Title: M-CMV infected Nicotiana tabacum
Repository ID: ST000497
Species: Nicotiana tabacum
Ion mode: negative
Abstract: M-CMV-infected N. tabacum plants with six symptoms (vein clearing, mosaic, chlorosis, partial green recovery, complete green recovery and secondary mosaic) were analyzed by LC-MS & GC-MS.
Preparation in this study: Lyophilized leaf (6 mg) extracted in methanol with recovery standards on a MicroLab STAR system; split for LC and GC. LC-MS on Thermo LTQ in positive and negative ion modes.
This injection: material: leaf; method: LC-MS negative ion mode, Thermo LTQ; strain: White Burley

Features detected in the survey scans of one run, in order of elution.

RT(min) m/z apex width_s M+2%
4.12 434.2 6.9e2 8 -
4.12 519.3 6.2e2 5 -
4.13 587.1 9.2e2 2 -
4.13 379.0 7.5e2 8 -
4.13 418.7 7.4e2 9 -
4.13 770.7 6.9e2 3 -
4.13 495.5 6.3e2 3 -
4.13 472.4 5.4e3 3 -
4.13 521.1 1.5e3 2 -
4.13 279.2 1.0e3 8 -
4.13 494.7 9.1e2 3 -
4.14 263.2 4.9e3 2 -
4.14 325.2 3.5e3 4 -
4.14 356.6 1.5e3 4 -
4.14 389.1 1.5e3 4 -
4.14 390.4 1.3e3 6 -
4.14 311.3 8.9e2 11 -
4.14 364.3 8.0e2 2 -
4.14 463.1 7.3e2 3 -
4.14 368.9 6.5e2 8 -
4.15 722.3 1.2e3 4 -
4.15 849.2 8.7e2 4 -
4.15 577.7 8.7e2 5 -
4.15 673.3 8.2e2 4 -
4.15 610.7 7.6e2 4 -
4.15 541.2 7.5e2 3 -
4.15 650.3 6.8e2 6 -
4.15 305.3 6.3e2 2 -
4.16 204.1 4.5e3 3 -
4.16 228.2 2.0e3 17 -
4.16 205.1 1.9e3 2 -
4.16 943.4 1.6e3 4 -
4.16 696.5 1.1e3 3 -
4.16 827.7 1.1e3 2 -
4.16 402.2 8.8e2 7 -
4.16 670.3 7.9e2 3 -
4.16 321.6 7.7e2 4 -
4.16 511.1 7.1e2 3 -
4.16 785.0 6.8e2 5 -
4.16 316.0 2.3e3 3 -
4.16 449.1 2.0e3 3 -
4.16 755.2 1.3e3 4 -
4.16 338.4 8.0e2 4 -
4.16 246.1 7.6e2 5 -
4.16 653.5 6.8e2 5 -
4.16 910.2 6.6e2 3 -
4.16 833.2 6.2e2 6 -
4.17 317.4 4.1e3 4 -
4.17 661.1 1.3e3 6 -
4.17 218.1 1.2e3 3 -
4.17 455.3 1.1e3 5 -
4.17 494.3 7.5e2 5 -
4.17 561.0 7.4e2 10 -
4.17 509.1 6.4e2 7 -
4.18 677.3 4.3e3 1 -
4.18 363.1 3.5e3 2 -
4.18 365.1 2.4e3 2 -
4.18 657.2 1.6e3 2 -
4.18 340.9 1.5e3 4 -
4.18 516.7 1.2e3 3 -
4.18 748.8 8.7e2 4 -
4.18 827.1 8.7e2 5 -
4.18 693.6 7.9e2 3 -
4.18 740.7 7.5e2 2 -
4.18 782.8 7.5e2 3 -
4.18 338.0 6.6e2 8 -
4.18 837.3 6.2e2 5 -
4.18 154.2 4.3e3 4 -
4.18 296.5 1.4e3 5 -
4.18 295.3 9.9e2 2 -
4.18 654.3 8.7e2 4 -
4.18 515.7 7.6e2 4 -
4.18 298.6 7.2e2 2 -
4.18 450.3 7.1e2 26 -
4.18 606.5 6.3e2 4 -
4.19 836.8 5.4e3 4 -
4.19 533.2 1.3e3 4 -
4.19 506.5 9.7e2 5 -
4.19 445.3 9.3e2 8 -
4.19 471.4 8.1e2 11 -
4.19 447.2 8.1e2 5 -
4.19 590.4 7.9e2 5 -
4.19 489.3 7.4e2 9 -
4.19 715.5 7.3e2 2 -
4.20 801.3 2.3e3 1 -
4.20 322.8 1.5e3 2 -
4.20 403.1 1.1e3 10 -
4.20 220.2 1.1e3 2 -
4.20 324.2 9.3e2 7 -
4.20 493.3 7.4e2 8 -
4.20 369.2 6.9e2 12 -
4.20 555.0 6.6e2 5 -
4.21 405.3 2.4e3 2 -
4.21 655.2 2.0e3 2 -
4.21 803.5 2.0e3 5 -
4.21 323.2 1.9e3 3 -
4.21 643.3 1.0e3 5 -
4.21 275.2 9.5e2 2 -
4.21 622.6 9.0e2 5 -
4.21 828.5 8.3e2 5 -
